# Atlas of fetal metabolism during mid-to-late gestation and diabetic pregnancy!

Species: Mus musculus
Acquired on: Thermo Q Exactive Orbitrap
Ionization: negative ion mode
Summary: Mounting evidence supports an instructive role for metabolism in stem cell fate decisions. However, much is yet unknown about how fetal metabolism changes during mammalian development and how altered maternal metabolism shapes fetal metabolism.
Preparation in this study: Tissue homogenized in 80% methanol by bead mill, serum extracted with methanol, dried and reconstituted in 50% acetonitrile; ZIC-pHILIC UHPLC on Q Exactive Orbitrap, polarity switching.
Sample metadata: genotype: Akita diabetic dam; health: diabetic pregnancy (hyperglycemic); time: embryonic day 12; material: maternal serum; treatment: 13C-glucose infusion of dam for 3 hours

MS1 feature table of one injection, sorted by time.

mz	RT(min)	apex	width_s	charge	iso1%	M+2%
194.9769	7.06	3.9e5	21	1	23	-
195.0817	7.06	3.1e5	18	-	-	-
292.0712	7.06	2.6e5	15	-	-	-
215.0769	7.06	2.3e5	33	-	-	-
221.0075	7.06	1.8e5	40	-	-	-
334.1244	7.06	1.8e5	30	1	34	-
222.9604	7.06	1.8e5	33	-	-	-
215.0513	7.06	1.7e5	21	-	-	-
218.0786	7.06	1.7e5	15	-	-	-
318.0942	7.06	1.6e5	24	-	-	-
353.0877	7.06	1.6e5	18	-	-	-
215.0585	7.06	1.5e5	18	-	-	-
96.9702	7.06	1.5e5	30	-	-	-
403.0801	7.06	1.5e5	18	-	-	-
190.0374	7.06	1.4e5	21	-	-	-
216.9858	7.06	1.3e5	46	-	-	-
182.8968	7.06	1.3e5	74	-	-	-
217.9468	7.06	1.2e5	36	-	-	-
215.9919	7.06	1.1e5	18	-	-	-
294.0680	7.06	9.8e4	12	-	-	-
171.0048	7.06	9.3e4	21	-	-	-
318.0401	7.06	9.3e4	12	-	-	-
242.0789	7.06	8.9e4	18	-	-	-
220.0032	7.06	8.6e4	15	-	-	-
154.0401	7.06	8.2e4	12	-	-	-
220.0121	7.06	7.7e4	43	-	-	-
134.8930	7.06	4.6e4	37	-	-	-
221.1409	7.10	4.8e5	30	-	-	-
103.0294	7.10	4.4e5	15	-	-	-
282.0642	7.10	2.3e5	24	-	-	-
223.0113	7.10	2.3e5	46	-	-	-
214.9860	7.10	2.2e5	58	-	-	-
293.0090	7.10	2.1e5	31	-	-	-
218.9995	7.10	9.2e4	33	-	-	-
299.0291	7.10	8.9e4	15	-	-	-
217.0111	7.10	8.4e4	52	-	-	-
201.0381	7.10	6.1e4	31	-	-	-
371.1161	7.15	3.5e5	52	-	-	-
183.9615	7.15	2.9e5	18	-	-	-
386.1445	7.15	2.5e5	12	-	-	-
166.0372	7.15	2.4e5	12	-	-	-
89.0136	7.15	2.2e5	21	-	-	-
218.0056	7.15	2.2e5	46	-	-	-
297.1069	7.15	1.8e5	12	-	-	-
217.0540	7.15	1.2e5	33	-	-	-
281.0260	7.15	8.8e4	21	-	-	-
292.0344	7.15	8.0e4	18	-	-	-
220.0727	7.15	7.4e4	33	-	-	-
145.0399	7.21	3.9e5	24	-	-	-
217.0718	7.21	3.6e5	21	-	-	-
215.0175	7.21	3.6e5	46	-	-	-
282.0503	7.21	3.2e5	27	1	18	-
376.1335	7.21	3.0e5	49	-	-	-
511.1583	7.21	2.8e5	15	-	-	-
225.0528	7.21	2.8e5	46	-	-	-
216.0240	7.21	2.6e5	49	-	-	-
215.0146	7.21	1.8e5	52	-	-	-
223.0374	7.21	1.5e5	34	-	-	-
279.0755	7.21	1.3e5	24	-	-	-
131.0428	7.21	1.1e5	15	-	-	-
220.0829	7.21	7.9e4	31	-	-	-
91.0488	7.26	3.3e5	24	-	-	-
223.0845	7.26	2.4e5	40	-	-	-
86.0312	7.26	2.1e5	36	-	-	-
179.0798	7.26	2.1e5	21	-	-	-
178.9903	7.26	1.8e5	28	-	-	-
112.0500	7.26	1.7e5	63	-	-	-
309.1200	7.26	1.5e5	31	-	-	-
314.1374	7.26	1.5e5	19	-	-	-
99.0071	7.26	1.4e5	36	-	-	-
112.9906	7.26	1.1e5	24	-	-	-
233.0421	7.26	9.6e4	30	-	-	-
527.0853	7.26	8.4e4	25	-	-	-
92.0093	7.26	8.2e4	24	-	-	-
218.9492	7.26	7.8e4	21	-	-	-
185.0078	7.26	7.4e4	18	-	-	-
215.0454	7.31	4.5e5	49	-	-	-
307.1133	7.31	4.4e5	28	-	-	-
124.0097	7.31	4.0e5	24	-	-	-
313.1340	7.31	3.9e5	24	-	-	-
630.1180	7.31	3.1e5	18	-	-	-
124.0118	7.31	2.9e5	27	-	-	-
624.0635	7.31	2.6e5	18	-	-	-
123.9857	7.31	2.4e5	21	-	-	-
306.0654	7.31	2.3e5	30	-	-	-
215.0098	7.31	2.2e5	52	-	-	-
432.1272	7.31	2.1e5	25	-	-	-
374.0348	7.31	1.5e5	18	-	-	-
165.0573	7.31	1.5e5	33	-	-	-
148.0502	7.31	1.5e5	30	-	-	-
755.1324	7.31	1.5e5	15	-	-	-
218.1248	7.31	1.3e5	43	-	-	-
187.0789	7.31	1.3e5	25	-	-	-
179.0626	7.31	1.3e5	31	-	-	-
101.0336	7.31	1.2e5	36	-	-	-
312.0854	7.31	1.1e5	24	-	-	-
501.0447	7.31	1.1e5	18	-	-	-
315.1407	7.31	1.0e5	21	-	-	-
185.1023	7.31	9.7e4	28	-	-	-
92.0424	7.31	9.2e4	30	-	-	-
74.9982	7.31	9.1e4	30	-	-	-
390.1420	7.31	8.7e4	30	-	-	-
100.9957	7.31	8.6e4	27	-	-	-
221.0299	7.31	8.4e4	46	-	-	-
71.0188	7.31	7.8e4	21	-	-	-
225.0705	7.31	7.2e4	24	-	-	-
185.0460	7.31	7.0e4	28	-	-	-
118.9986	7.31	7.0e4	12	-	-	-
70.9963	7.31	6.7e4	18	-	-	-
119.0474	7.31	6.4e4	21	-	-	-
221.0183	7.36	4.5e5	21	-	-	-
117.0362	7.36	4.3e5	36	-	-	-
132.0366	7.36	3.8e5	33	-	-	-
222.0609	7.36	3.5e5	36	-	-	-
125.0228	7.36	3.1e5	36	-	-	-
215.0553	7.36	2.9e5	30	-	-	-
125.0028	7.36	2.9e5	27	-	-	-
215.0111	7.36	2.7e5	30	-	-	-
133.0400	7.36	2.7e5	36	-	-	-
228.0804	7.36	2.3e5	33	-	-	-
151.0506	7.36	2.0e5	30	-	-	-
73.0279	7.36	2.0e5	36	-	-	-
370.1543	7.36	1.9e5	25	-	-	-
308.1167	7.36	1.6e5	28	-	-	-
223.1360	7.36	1.5e5	49	-	-	-
134.0434	7.36	1.5e5	31	-	-	-
221.0107	7.36	1.5e5	40	-	-	-
749.0777	7.36	1.4e5	12	-	-	-
223.0634	7.36	1.2e5	33	-	-	-
72.9915	7.36	1.2e5	51	-	-	-
221.0762	7.36	1.2e5	46	-	-	-
433.1307	7.36	1.0e5	21	-	-	-
152.0540	7.36	1.0e5	31	-	-	-
97.0279	7.36	9.7e4	31	-	-	-
224.0677	7.36	9.5e4	33	-	-	-
135.0464	7.36	8.1e4	12	-	-	-
145.0486	7.36	7.9e4	55	-	-	-
495.1279	7.36	7.3e4	30	-	-	-
127.0295	7.36	7.2e4	21	-	-	-
221.1374	7.41	4.8e5	24	-	-	-
124.0244	7.41	3.7e5	18	-	-	-
123.9883	7.41	3.6e5	33	-	-	-
215.0740	7.41	3.5e5	46	-	-	-
90.0172	7.41	3.4e5	36	-	-	-
100.0290	7.41	3.3e5	33	-	-	-
89.0139	7.41	2.9e5	16	-	-	-
83.0123	7.41	2.7e5	39	-	-	-
150.0472	7.41	2.7e5	33	-	-	-
145.0537	7.41	2.2e5	16	-	-	-
166.0607	7.41	2.2e5	39	-	-	-
89.0449	7.41	2.1e5	15	-	-	-
179.0278	7.41	2.1e5	39	-	-	-
179.1176	7.41	2.0e5	18	-	-	-
96.0156	7.41	1.8e5	33	-	-	-
521.0306	7.41	1.8e5	21	-	-	-
221.0972	7.41	1.8e5	18	-	-	-
89.0325	7.41	1.8e5	28	-	-	-
471.0679	7.41	1.7e5	18	-	-	-
225.0604	7.41	1.6e5	24	-	-	-
382.0467	7.41	1.5e5	33	-	-	-
299.0968	7.41	1.4e5	24	-	-	-
88.0105	7.41	1.3e5	33	-	-	-
396.0166	7.41	1.3e5	21	-	-	-
438.1476	7.41	1.3e5	21	-	-	-
141.0152	7.41	1.2e5	33	-	-	-
113.0094	7.41	1.2e5	31	-	-	-
101.0117	7.41	1.1e5	31	-	-	-
113.0545	7.41	1.1e5	30	-	-	-
87.0257	7.41	1.1e5	34	-	-	-
101.0496	7.41	9.6e4	30	-	-	-
92.0230	7.41	9.5e4	28	-	-	-
216.0785	7.41	9.4e4	24	-	-	-
76.0380	7.41	9.3e4	39	-	-	-
185.0481	7.41	8.8e4	12	-	-	-
281.2668	7.41	8.3e4	21	-	-	-
185.1410	7.41	8.1e4	25	-	-	-
71.0058	7.41	7.9e4	31	-	-	-
126.0262	7.41	7.7e4	24	-	-	-
77.0139	7.41	7.1e4	24	-	-	-
214.9505	7.46	4.4e5	18	-	-	-
309.0862	7.46	3.5e5	30	-	-	-
270.0755	7.46	3.3e5	21	1	25	-
89.0412	7.46	3.0e5	42	-	-	-
179.0296	7.46	1.8e5	15	-	-	-
220.9672	7.46	1.8e5	15	-	-	-
87.0346	7.46	1.8e5	31	-	-	-
218.0087	7.46	1.5e5	24	-	-	-
183.0285	7.46	1.4e5	119	-	-	-
97.0189	7.46	1.3e5	33	-	-	-
182.9909	7.46	1.3e5	24	-	-	-
221.0714	7.46	1.2e5	40	-	-	-
167.0421	7.46	1.1e5	21	-	-	-
202.0709	7.46	1.0e5	21	-	-	-
92.0563	7.46	1.0e5	30	-	-	-
125.0340	7.46	9.8e4	21	-	-	-
300.1003	7.46	6.9e4	25	-	-	-
119.0192	7.46	6.6e4	24	-	-	-
330.1405	7.51	4.7e5	21	-	-	-
335.0938	7.51	3.3e5	36	-	-	-
124.0156	7.51	3.0e5	21	-	-	-
